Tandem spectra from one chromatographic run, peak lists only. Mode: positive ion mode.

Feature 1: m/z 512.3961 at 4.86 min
327.2026: 14.7% | 375.3262: 18.7% | 391.3586: 14.6% | 407.3528: 33.3% | 417.3377: 11.9% | 421.3684: 7.5% | 435.3483: 47.0% | 449.3631: 12.9% |
495.3702: 18.7% | 512.4011: 100.0%

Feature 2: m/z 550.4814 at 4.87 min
88.1128: 42.0% | 204.9815: 1.2% | 317.1018: 1.5% | 318.1116: 2.3% | 383.3688: 1.8% | 489.2582: 1.2% | 490.2599: 13.0% | 533.3074: 1.5% |
548.7105: 1.1% | 550.4839: 100.0%

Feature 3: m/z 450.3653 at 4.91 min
59.0622: 100.0% | 60.0661: 8.5% | 60.0834: 17.0% | 88.1141: 3.4% | 149.0185: 5.3% | 151.0760: 6.1% | 351.3412: 7.2% | 391.2747: 14.0% |
415.3578: 20.9% | 433.3305: 12.7%

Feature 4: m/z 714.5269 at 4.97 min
88.1119: 44.0% | 89.1163: 20.0% | 184.0704: 100.0% | 324.3272: 80.0% | 654.1002: 15.5% | 654.3875: 21.6% | 661.4918: 17.9% | 679.4666: 12.6% |
697.3519: 16.0% | 697.4339: 12.8%

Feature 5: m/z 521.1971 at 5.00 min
59.0634: 6.4% | 147.0199: 12.0% | 147.1176: 4.3% | 165.0321: 4.7% | 210.9934: 4.6% | 229.0057: 4.3% | 305.0371: 3.8% | 361.0935: 6.0% |
417.1589: 100.0% | 521.1971: 64.5%

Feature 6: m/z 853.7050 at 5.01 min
117.0906: 3.8% | 175.1337: 6.7% | 233.1732: 5.5% | 291.2156: 3.7% | 541.3947: 100.0% | 575.5078: 6.7% | 576.5080: 43.9% | 836.5378: 7.7% |
836.6877: 38.7% | 853.7137: 82.0%

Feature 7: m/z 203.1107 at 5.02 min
82.9989: 68.4% | 101.0098: 51.9% | 101.9539: 14.7% | 102.0910: 10.9% | 102.1303: 9.0% | 143.0214: 11.9% | 143.0551: 100.0% | 161.0991: 13.2% |
186.0499: 13.6% | 203.1121: 43.9%

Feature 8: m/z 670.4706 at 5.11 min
119.0843: 25.8% | 373.3539: 17.5% | 385.2917: 54.2% | 501.3438: 20.2% | 519.3667: 58.8% | 617.5063: 23.5% | 653.4037: 29.0% | 653.4512: 94.7% |
653.4818: 85.7% | 670.4685: 100.0%

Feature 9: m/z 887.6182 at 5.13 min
88.1132: 9.7% | 271.0160: 6.2% | 277.2126: 5.6% | 491.2816: 5.0% | 599.4932: 4.4% | 599.5146: 3.2% | 603.4105: 100.0% | 627.5338: 4.9% |
870.6688: 51.6% | 887.6268: 74.5%

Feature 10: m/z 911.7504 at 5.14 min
117.0901: 3.3% | 175.1321: 5.9% | 233.1742: 5.5% | 291.2165: 3.5% | 349.2579: 3.9% | 407.3008: 2.5% | 465.3495: 1.2% | 599.4379: 95.5% |
894.7275: 30.4% | 911.7504: 100.0%

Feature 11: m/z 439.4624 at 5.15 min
59.0614: 2.5% | 88.1121: 100.0% | 133.0865: 2.7% | 240.1634: 3.6% | 352.1960: 2.6% | 352.3587: 15.8% | 379.2592: 6.8% | 379.2890: 40.1% |
397.2939: 2.8% | 439.4579: 60.6%

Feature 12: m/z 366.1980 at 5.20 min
88.1123: 46.2% | 181.0571: 3.4% | 201.0416: 15.9% | 223.1111: 3.1% | 265.1367: 4.1% | 278.2172: 2.8% | 279.0926: 100.0% | 284.2933: 2.8% |
324.1573: 4.5% | 349.2990: 2.3%

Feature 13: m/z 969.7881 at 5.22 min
117.0907: 2.1% | 175.1326: 5.1% | 233.1733: 4.1% | 291.2168: 3.2% | 349.2574: 2.6% | 407.3007: 2.1% | 465.3406: 1.4% | 657.4778: 86.7% |
952.7672: 26.6% | 969.7932: 100.0%

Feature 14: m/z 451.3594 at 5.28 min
59.0627: 19.9% | 60.0824: 7.0% | 102.1277: 8.1% | 352.3554: 74.8% | 391.3215: 9.3% | 392.2910: 8.0% | 398.2300: 6.7% | 409.3305: 6.8% |
421.3017: 5.5% | 451.3644: 100.0%

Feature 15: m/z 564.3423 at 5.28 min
203.1449: 3.3% | 217.1523: 3.2% | 217.1650: 2.7% | 219.1721: 36.6% | 260.1632: 15.8% | 346.1747: 33.9% | 413.3194: 3.8% | 477.2820: 2.7% |
547.3371: 3.2% | 564.3435: 100.0%

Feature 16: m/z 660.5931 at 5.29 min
199.0200: 1.1% | 270.3155: 100.0% | 660.5942: 11.2%

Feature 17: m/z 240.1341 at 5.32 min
85.0411: 36.7% | 127.0868: 58.8% | 153.0976: 7.7% | 164.0816: 4.0% | 198.0895: 16.8% | 198.1200: 5.3% | 198.1613: 3.9% | 223.1143: 4.1% |
223.1670: 4.1% | 240.1357: 100.0%

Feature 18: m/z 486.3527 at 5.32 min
88.1135: 16.4% | 151.1486: 1.4% | 399.2488: 12.9% | 426.3606: 2.4% | 451.3713: 1.2% | 468.3529: 5.1% | 469.4202: 3.8% | 486.3575: 100.0%

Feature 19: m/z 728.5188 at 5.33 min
124.9941: 1.0% | 184.0724: 20.9% | 388.3556: 7.1% | 389.3565: 10.4% | 543.4695: 1.1% | 669.4256: 0.6% | 728.5172: 100.0%

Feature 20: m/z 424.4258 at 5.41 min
59.0618: 47.3% | 89.0586: 14.8% | 133.0857: 22.8% | 221.1385: 8.6% | 239.1477: 100.0% | 337.2231: 7.1% | 364.2544: 12.2% | 407.3346: 44.4% |
407.3821: 9.8% | 424.4281: 48.8%

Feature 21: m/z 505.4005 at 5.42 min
59.0623: 40.4% | 115.0922: 1.9% | 139.0742: 1.4% | 149.0268: 1.8% | 166.0977: 1.5% | 445.3593: 1.2% | 445.3757: 0.9% | 470.3652: 0.6% |
505.4021: 100.0%

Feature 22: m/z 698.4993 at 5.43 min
119.0851: 8.1% | 337.2733: 4.1% | 533.3690: 3.5% | 594.1656: 5.1% | 638.1584: 9.6% | 638.1782: 6.3% | 653.4338: 18.5% | 653.4606: 12.5% |
680.4953: 3.1% | 698.5009: 100.0%

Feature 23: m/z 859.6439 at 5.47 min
301.1414: 1.1% | 413.2659: 100.0% | 469.3298: 5.6% | 469.3640: 17.0% | 859.6391: 48.9%

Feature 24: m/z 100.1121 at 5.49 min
53.0394: 4.4% | 53.0510: 2.1% | 55.0571: 100.0% | 58.0670: 4.9% | 83.0877: 85.9% | 100.1145: 93.8%

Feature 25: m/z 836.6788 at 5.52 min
165.0925: 43.8% | 184.0739: 19.2% | 428.3722: 6.1% | 429.3743: 38.3% | 490.2750: 7.2% | 776.5267: 20.6% | 776.5509: 7.3% | 778.5418: 100.0% |
792.5136: 8.9% | 836.6843: 40.0%

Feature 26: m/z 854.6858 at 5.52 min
149.0244: 1.8% | 184.0735: 26.3% | 391.2843: 9.6% | 447.3449: 4.9% | 576.2352: 1.7% | 577.5165: 100.0% | 767.5204: 1.5% | 767.5481: 4.4% |
837.5494: 12.1% | 854.6820: 3.8%

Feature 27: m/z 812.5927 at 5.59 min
184.0723: 14.0% | 502.3265: 1.2% | 626.5183: 1.6% | 627.5276: 1.2% | 671.4999: 1.2% | 693.4413: 1.6% | 752.5178: 8.2% | 754.5363: 100.0% |
812.5955: 46.7%

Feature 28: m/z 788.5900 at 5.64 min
184.0728: 15.5% | 729.4629: 1.4% | 730.5381: 100.0% | 788.5944: 47.7%

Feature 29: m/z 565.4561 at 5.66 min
59.0628: 16.1% | 177.0901: 3.3% | 429.3698: 15.1% | 429.3867: 6.2% | 483.3474: 4.1% | 489.3899: 52.8% | 505.4279: 2.1% | 505.4533: 2.8% |
509.1823: 2.1% | 565.4572: 100.0%

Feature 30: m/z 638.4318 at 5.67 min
88.1121: 17.1% | 215.1450: 2.1% | 279.1111: 2.6% | 335.1739: 3.5% | 453.1149: 2.3% | 453.1328: 3.3% | 509.1870: 21.0% | 565.2448: 11.2% |
621.3102: 100.0% | 638.4353: 67.5%

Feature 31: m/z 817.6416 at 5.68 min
184.0724: 14.6% | 217.1574: 1.6% | 219.1730: 6.3% | 576.2719: 2.7% | 632.3262: 2.3% | 730.5374: 100.0% | 744.4673: 1.7% | 759.5666: 4.9% |
782.5141: 1.4% | 817.6482: 6.1%

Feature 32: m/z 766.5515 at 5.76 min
184.0735: 27.5% | 577.5168: 100.0% | 597.4742: 1.4% | 597.4891: 1.8% | 625.5189: 11.3% | 667.4532: 1.6% | 707.4711: 1.7% | 749.5338: 8.7% |
764.0939: 1.4%

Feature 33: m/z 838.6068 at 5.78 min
184.0730: 11.5% | 780.5527: 100.0% | 838.6060: 19.1%

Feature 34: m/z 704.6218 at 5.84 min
86.0976: 1.5% | 125.0000: 3.7% | 184.0735: 100.0% | 185.0765: 28.9% | 686.5670: 6.5% | 702.3338: 2.7%

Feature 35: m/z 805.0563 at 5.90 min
184.0724: 31.0% | 599.5011: 20.4% | 621.4846: 97.6% | 745.4791: 100.0% | 746.4808: 22.5% | 780.5580: 24.8% | 781.5605: 21.1% | 802.5360: 30.0% |
803.5471: 24.4% | 805.0506: 55.6%

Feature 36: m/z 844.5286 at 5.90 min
184.0719: 2.7% | 542.3214: 1.2% | 661.4595: 2.0% | 745.5542: 2.1% | 756.5502: 1.3% | 757.5551: 14.3% | 785.4519: 14.9% | 786.5835: 5.2% |
841.8581: 1.1% | 844.5252: 100.0%

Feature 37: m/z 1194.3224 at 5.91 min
745.4719: 4.6% | 778.5306: 4.5% | 780.5457: 4.6% | 782.5638: 2.9% | 802.5367: 22.2% | 803.5427: 3.6% | 804.5503: 35.5% | 806.5644: 3.9% |
828.5471: 8.8% | 1194.3196: 100.0%

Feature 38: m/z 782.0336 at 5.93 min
124.9990: 2.5% | 184.0729: 100.0% | 185.0765: 7.4% | 780.0579: 1.1%

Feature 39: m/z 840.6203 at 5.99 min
184.0730: 18.7% | 657.4881: 2.6% | 781.4772: 3.5% | 782.5695: 100.0%

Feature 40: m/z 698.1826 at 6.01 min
119.0849: 17.0% | 413.3240: 3.0% | 521.1433: 8.0% | 547.4004: 3.5% | 561.3769: 2.2% | 594.1710: 13.3% | 638.1560: 75.0% | 656.1605: 2.7% |
681.4725: 100.0% | 698.1801: 39.0%

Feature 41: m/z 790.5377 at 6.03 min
184.0731: 24.0% | 369.3510: 17.2% | 404.3893: 6.2% | 585.4826: 1.1% | 607.4705: 12.2% | 649.5250: 12.0% | 731.4653: 15.7% | 732.5542: 100.0% |
751.5711: 2.5% | 752.5781: 2.0%

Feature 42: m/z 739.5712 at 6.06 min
59.0625: 1.5% | 556.5045: 11.8% | 598.4905: 1.9% | 680.4988: 17.2% | 739.5630: 100.0%

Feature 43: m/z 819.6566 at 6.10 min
184.0728: 19.6% | 603.5359: 2.3% | 718.6007: 4.0% | 732.5516: 100.0% | 761.5771: 3.0% | 806.5656: 2.9% | 807.5774: 4.5% | 808.5762: 5.8% |
809.5889: 3.5% | 819.6604: 3.5%

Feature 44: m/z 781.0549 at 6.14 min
184.0732: 31.6% | 478.3340: 3.4% | 550.3268: 4.8% | 597.4806: 10.7% | 696.4608: 3.3% | 721.4788: 11.6% | 732.5491: 5.7% | 754.5398: 4.6% |
755.5480: 4.8% | 781.0513: 100.0%

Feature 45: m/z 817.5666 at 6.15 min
184.0732: 17.6% | 185.0750: 1.8% | 634.4965: 2.5% | 645.4873: 3.1% | 758.4854: 3.1% | 758.5681: 9.3% | 759.5734: 100.0% | 769.4810: 3.0% |
806.5697: 17.3% | 807.5702: 1.3%

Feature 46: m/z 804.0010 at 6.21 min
184.0737: 54.0% | 185.0755: 1.9% | 599.5183: 1.8% | 621.4869: 27.7% | 745.4749: 26.6% | 758.5679: 100.0% | 782.5701: 81.9% | 783.5707: 40.6% |
784.5761: 18.7% | 801.9817: 1.3%

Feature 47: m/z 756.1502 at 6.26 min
125.0022: 2.5% | 184.0719: 100.0% | 185.0784: 3.0% | 575.5132: 2.1% | 733.5616: 2.4% | 736.5847: 2.4% | 754.1734: 3.6%

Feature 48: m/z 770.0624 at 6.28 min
184.0730: 22.0% | 579.5366: 11.1% | 580.5393: 100.0% | 581.5452: 7.8% | 597.4848: 8.8% | 721.4794: 11.0% | 722.4849: 9.5% | 758.5709: 79.2% |
759.5750: 70.1% | 770.0569: 21.6%

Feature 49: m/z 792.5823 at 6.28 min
184.0734: 35.5% | 185.0767: 1.8% | 623.5035: 1.6% | 651.5278: 8.6% | 758.5707: 49.1% | 759.5739: 41.4% | 780.5487: 2.0% | 783.5743: 2.0% |
784.5793: 2.0% | 792.5894: 100.0%

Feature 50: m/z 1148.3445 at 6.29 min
184.0722: 5.7% | 597.4885: 3.8% | 721.4774: 8.1% | 758.5682: 72.4% | 759.5685: 3.9% | 780.5513: 100.0% | 781.5586: 4.0% | 1020.2119: 1.4% |
1148.3378: 44.9%

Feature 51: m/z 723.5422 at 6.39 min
184.0660: 4.0% | 219.1726: 37.1% | 362.2839: 3.5% | 575.5075: 13.6% | 582.4869: 2.7% | 582.5244: 2.7% | 650.4247: 2.8% | 650.4500: 2.8% |
706.5129: 3.9% | 723.5443: 100.0%

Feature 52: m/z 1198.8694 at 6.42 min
758.5666: 11.6% | 780.5519: 9.0% | 781.5574: 10.4% | 784.5849: 11.6% | 806.5663: 38.1% | 807.5678: 23.7% | 808.5840: 35.0% | 830.5627: 14.2% |
831.5756: 11.1% | 1198.8530: 100.0%

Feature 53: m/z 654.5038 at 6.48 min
285.2187: 6.0% | 309.2436: 7.0% | 335.2586: 42.1% | 337.2726: 5.3% | 359.2599: 7.6% | 581.2414: 9.1% | 619.4722: 20.3% | 637.3068: 25.4% |
637.4872: 27.2% | 654.5086: 100.0%

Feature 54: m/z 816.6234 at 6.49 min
184.0730: 44.4% | 675.5369: 3.1% | 758.5693: 100.0% | 806.5754: 1.6% | 807.5817: 1.7% | 808.5851: 28.7% | 809.5896: 2.7%

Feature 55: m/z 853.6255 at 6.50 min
184.0735: 11.6% | 625.5250: 3.1% | 766.5767: 21.7% | 794.5838: 1.4% | 795.5685: 1.1% | 795.6011: 2.5% | 808.5784: 12.3% | 809.5934: 4.2% |
831.5798: 1.6% | 853.6145: 100.0%

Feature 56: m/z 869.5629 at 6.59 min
184.0730: 8.8% | 185.0758: 1.5% | 686.5199: 1.0% | 782.5693: 11.2% | 796.6005: 1.1% | 810.5969: 8.2% | 811.6010: 100.0%

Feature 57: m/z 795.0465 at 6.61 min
146.9812: 10.0% | 184.0728: 64.2% | 589.5195: 20.4% | 611.5029: 81.0% | 612.5087: 8.6% | 735.4923: 100.0% | 736.5763: 33.1% | 756.5489: 13.0% |
757.5444: 8.6% | 759.5786: 9.6%

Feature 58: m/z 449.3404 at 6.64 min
59.0635: 61.2% | 350.3362: 8.2% | 407.3841: 3.3% | 449.3387: 100.0%

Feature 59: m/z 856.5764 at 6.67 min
651.5367: 1.1% | 673.5173: 12.7% | 769.5919: 0.6% | 797.5104: 15.3% | 798.6024: 3.1% | 856.5838: 100.0%

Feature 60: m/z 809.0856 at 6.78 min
184.0729: 100.0% | 625.5168: 14.3% | 749.5079: 15.9% | 760.5841: 32.5% | 761.5928: 26.1% | 782.5646: 32.7% | 783.5721: 25.5% | 797.5192: 5.2% |
798.5057: 5.3% | 809.0826: 20.3%

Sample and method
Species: Rattus norvegicus
Sample: time: 106 week of age; treatment: untrained control; method: RP LC-QTOF; material: plasma; sex: Female; strain: low responder to training (LRT)
Project: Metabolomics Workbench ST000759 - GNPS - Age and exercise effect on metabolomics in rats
